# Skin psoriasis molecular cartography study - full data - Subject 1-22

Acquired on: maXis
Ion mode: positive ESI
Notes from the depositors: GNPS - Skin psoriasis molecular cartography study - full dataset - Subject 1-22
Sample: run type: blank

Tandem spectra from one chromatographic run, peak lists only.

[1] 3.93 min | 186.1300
79.0165 ... 11, 127.0895 ... 19, 163.1140 ... 98
163.9431 ... 12, 164.1199 ... 44, 165.1212 ... 9
181.1241 ... 32, 181.9535 ... 10, 186.1308 ... 100

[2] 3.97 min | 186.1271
99.0627 ... 23, 102.9708 ... 9, 127.0923 ... 8
145.1056 ... 30, 163.1130 ... 100, 164.1128 ... 36
167.1054 ... 7, 181.0073 ... 11, 181.1245 ... 59
181.9467 ... 8

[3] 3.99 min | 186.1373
107.0533 ... 3, 119.9492 ... 4, 119.9772 ... 4
127.0915 ... 7, 143.9971 ... 4, 145.1041 ... 11
163.1149 ... 100, 168.1128 ... 4, 181.1259 ... 31
182.1278 ... 5

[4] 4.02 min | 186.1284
111.0425 ... 4, 127.0930 ... 18, 128.1009 ... 4
145.1095 ... 10, 149.1309 ... 3, 163.1144 ... 100
164.1174 ... 14, 181.1242 ... 45, 182.1306 ... 4
186.1316 ... 97

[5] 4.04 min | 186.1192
79.0211 ... 9, 89.0429 ... 9, 117.0757 ... 7
127.0861 ... 9, 145.1026 ... 16, 163.1153 ... 100
164.1159 ... 32, 177.0168 ... 7, 181.1255 ... 65
182.1275 ... 13

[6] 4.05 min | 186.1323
89.0397 ... 5, 113.0247 ... 5, 127.0965 ... 10
128.1008 ... 5, 145.1125 ... 10, 163.1172 ... 100
164.1198 ... 8, 181.1323 ... 27, 182.1338 ... 5
186.1337 ... 90

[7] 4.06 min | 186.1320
107.0547 ... 7, 109.0999 ... 5, 127.0930 ... 14
145.1007 ... 19, 153.0952 ... 7, 163.1166 ... 100
164.1180 ... 21, 181.1264 ... 52, 182.1257 ... 10
186.1332 ... 78

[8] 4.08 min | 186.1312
75.0246 ... 6, 89.0403 ... 6, 93.0378 ... 6
107.0542 ... 6, 127.0980 ... 7, 145.1043 ... 14
163.1149 ... 75, 164.1175 ... 15, 181.1256 ... 38
186.1306 ... 100

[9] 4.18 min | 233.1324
103.0601 ... 8, 117.0738 ... 19, 173.0882 ... 12
178.0760 ... 9, 179.1438 ... 9, 191.0848 ... 19
192.0851 ... 12, 205.1009 ... 9, 218.1229 ... 8
233.1350 ... 100

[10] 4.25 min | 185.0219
95.0829 ... 10, 145.1033 ... 17, 147.1843 ... 9
161.9462 ... 7, 163.1136 ... 100, 164.0779 ... 29
169.0831 ... 8, 181.1241 ... 30

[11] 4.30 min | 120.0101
96.9936 ... 10, 120.0130 ... 100

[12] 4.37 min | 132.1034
86.0951 ... 67, 87.0997 ... 19, 90.9043 ... 5
113.9612 ... 9, 122.0195 ... 14, 132.1026 ... 100

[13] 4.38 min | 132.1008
86.0974 ... 58, 90.8952 ... 3, 132.1008 ... 100

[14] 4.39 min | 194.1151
133.0825 ... 12, 135.0473 ... 12, 149.0954 ... 8
194.1173 ... 100

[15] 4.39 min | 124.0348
115.9086 ... 31, 119.0334 ... 100

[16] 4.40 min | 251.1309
149.0610 ... 19, 174.0187 ... 25, 208.8610 ... 21
224.1006 ... 23, 224.9278 ... 20, 225.0567 ... 18
229.9608 ... 13, 233.1150 ... 100, 248.0056 ... 20
251.1304 ... 46

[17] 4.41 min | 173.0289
95.0828 ... 19, 130.0606 ... 33, 131.9977 ... 21
149.9407 ... 23, 150.0120 ... 100, 150.9474 ... 5

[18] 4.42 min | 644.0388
192.0267 ... 39, 235.0654 ... 100, 239.1479 ... 87
313.1882 ... 68, 410.9723 ... 43, 459.1831 ... 45
519.9127 ... 46

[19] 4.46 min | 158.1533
94.0737 ... 13, 95.9672 ... 21, 113.9870 ... 19
114.1276 ... 21, 158.1560 ... 100

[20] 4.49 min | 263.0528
84.9600 ... 19, 99.0438 ... 20, 179.0214 ... 17
218.9252 ... 5, 225.0402 ... 29, 245.1331 ... 37
263.0517 ... 100

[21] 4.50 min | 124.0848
123.0569 ... 25, 124.0342 ... 27, 124.0866 ... 100

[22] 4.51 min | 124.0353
123.0541 ... 10, 123.0916 ... 34, 124.0422 ... 100
124.0872 ... 97

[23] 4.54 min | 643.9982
221.0378 ... 65, 304.9928 ... 87, 328.2072 ... 71
384.0298 ... 63, 393.1938 ... 54, 444.9476 ... 97
531.9608 ... 51, 558.8013 ... 51, 621.0831 ... 100
641.5535 ... 71

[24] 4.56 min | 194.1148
177.0444 ... 15, 194.1169 ... 100

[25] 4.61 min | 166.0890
84.9577 ... 20, 102.9679 ... 13, 120.9783 ... 45
121.1374 ... 9, 124.0847 ... 38, 144.0017 ... 14
162.0077 ... 100

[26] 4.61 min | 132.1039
86.0940 ... 81, 89.0117 ... 70, 90.9094 ... 100

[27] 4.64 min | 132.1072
86.0958 ... 100, 107.0924 ... 16

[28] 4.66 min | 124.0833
124.0356 ... 30, 124.0870 ... 100, 124.1276 ... 4

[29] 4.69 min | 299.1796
95.0875 ... 14, 129.0507 ... 5, 222.2305 ... 11
224.0620 ... 10, 233.2195 ... 10, 239.2302 ... 12
258.2496 ... 10, 281.9270 ... 9, 282.0511 ... 8
299.1806 ... 100

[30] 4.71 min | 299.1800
109.1001 ... 20, 136.0075 ... 23, 153.0854 ... 25
155.0652 ... 12, 169.9840 ... 9, 185.0422 ... 13
237.2251 ... 13, 239.1321 ... 13, 257.0595 ... 9
299.1833 ... 100

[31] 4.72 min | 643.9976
117.0900 ... 96, 243.0074 ... 66, 267.9072 ... 73
292.8489 ... 100, 342.8983 ... 76, 424.9191 ... 91
439.2470 ... 100, 508.9404 ... 94, 624.0122 ... 56
641.1064 ... 56

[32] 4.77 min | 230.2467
111.0808 ... 11, 171.0941 ... 11, 177.0209 ... 12
190.1003 ... 9, 194.9821 ... 10, 212.2370 ... 8
230.2502 ... 100

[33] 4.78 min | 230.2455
115.0736 ... 9, 137.1288 ... 8, 189.1142 ... 8
195.1389 ... 9, 204.0136 ... 10, 212.9937 ... 7
213.1163 ... 7, 230.2449 ... 100

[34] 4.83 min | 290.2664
165.1097 ... 15, 169.0890 ... 14, 203.0585 ... 13
208.0032 ... 16, 234.9290 ... 11, 242.2527 ... 26
250.8665 ... 7, 290.2660 ... 100

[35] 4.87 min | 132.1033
86.0961 ... 12, 87.1023 ... 13, 98.9861 ... 9
132.1015 ... 100

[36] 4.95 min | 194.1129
82.0247 ... 18, 107.0453 ... 17, 153.9401 ... 14
194.1167 ... 100

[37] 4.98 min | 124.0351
119.9934 ... 19, 124.0388 ... 100

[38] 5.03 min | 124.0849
123.0552 ... 16, 123.0934 ... 12, 124.0377 ... 21
124.0870 ... 100

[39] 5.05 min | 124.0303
84.9612 ... 100

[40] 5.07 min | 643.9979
103.0748 ... 58, 136.0133 ... 76, 175.1387 ... 80
283.1461 ... 51, 300.7093 ... 55, 388.0793 ... 53
444.8393 ... 58, 467.9513 ... 100, 471.1476 ... 58
618.9859 ... 57

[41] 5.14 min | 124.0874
100.0297 ... 9, 124.0868 ... 100

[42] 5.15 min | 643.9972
117.0898 ... 70, 197.0786 ... 100, 394.0447 ... 40
420.8065 ... 43, 427.8806 ... 43, 461.0314 ... 42
541.8067 ... 23, 581.1867 ... 48, 603.1371 ... 43
609.1163 ... 51

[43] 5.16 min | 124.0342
83.0561 ... 11, 124.0361 ... 100

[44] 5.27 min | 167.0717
84.9608 ... 42, 121.0401 ... 14, 138.9942 ... 21
143.9648 ... 12, 143.9962 ... 100, 151.0084 ... 18
162.0056 ... 28, 167.0720 ... 61

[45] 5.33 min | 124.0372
123.0920 ... 16, 124.0375 ... 31, 124.0880 ... 100

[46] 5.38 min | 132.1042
86.0321 ... 8, 86.0945 ... 15, 110.0261 ... 9
132.1035 ... 100

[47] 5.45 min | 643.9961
174.1211 ... 81, 226.8224 ... 54, 231.1492 ... 100
373.0952 ... 84, 375.0249 ... 74, 381.9965 ... 86
405.2060 ... 61, 439.0149 ... 52, 530.8801 ... 74
605.0618 ... 65

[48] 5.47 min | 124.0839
123.0921 ... 11, 124.0352 ... 57, 124.0861 ... 100
124.1962 ... 4

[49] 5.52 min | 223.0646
136.0910 ... 18, 167.9485 ... 21, 191.1393 ... 20
200.9809 ... 15, 206.9763 ... 14, 207.0305 ... 12
207.0905 ... 24, 223.0649 ... 100

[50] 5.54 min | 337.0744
207.0311 ... 14, 217.0386 ... 17, 238.0948 ... 12
261.0491 ... 14, 273.1050 ... 27, 293.2449 ... 18
314.2063 ... 13, 319.2195 ... 11, 319.9439 ... 11
337.0695 ... 100

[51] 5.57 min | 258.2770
156.1524 ... 14, 163.1493 ... 8, 173.0919 ... 12
219.1747 ... 8, 239.1175 ... 8, 242.0611 ... 3
258.2761 ... 100

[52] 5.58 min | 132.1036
86.1012 ... 31, 132.1004 ... 100

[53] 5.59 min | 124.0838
107.0676 ... 11, 124.0865 ... 100

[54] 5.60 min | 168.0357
84.9603 ... 67, 108.9974 ... 32, 125.9963 ... 5
138.0550 ... 17, 143.9950 ... 38, 151.0125 ... 100
168.0330 ... 39

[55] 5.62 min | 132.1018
86.0948 ... 53, 132.1019 ... 100

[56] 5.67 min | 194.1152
124.0524 ... 26, 135.0692 ... 22, 165.0201 ... 26
175.0910 ... 22, 177.0644 ... 20, 194.1171 ... 100

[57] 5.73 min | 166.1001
85.0942 ... 3, 120.9828 ... 9, 122.0940 ... 7
124.0844 ... 23, 125.0842 ... 16, 131.9745 ... 2
162.0084 ... 14, 166.0967 ... 100

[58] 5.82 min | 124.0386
107.0571 ... 22, 124.0391 ... 100

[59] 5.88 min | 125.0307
84.9605 ... 62, 102.9709 ... 59, 120.9789 ... 67
125.0298 ... 100

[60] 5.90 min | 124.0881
107.0635 ... 7, 124.0883 ... 100
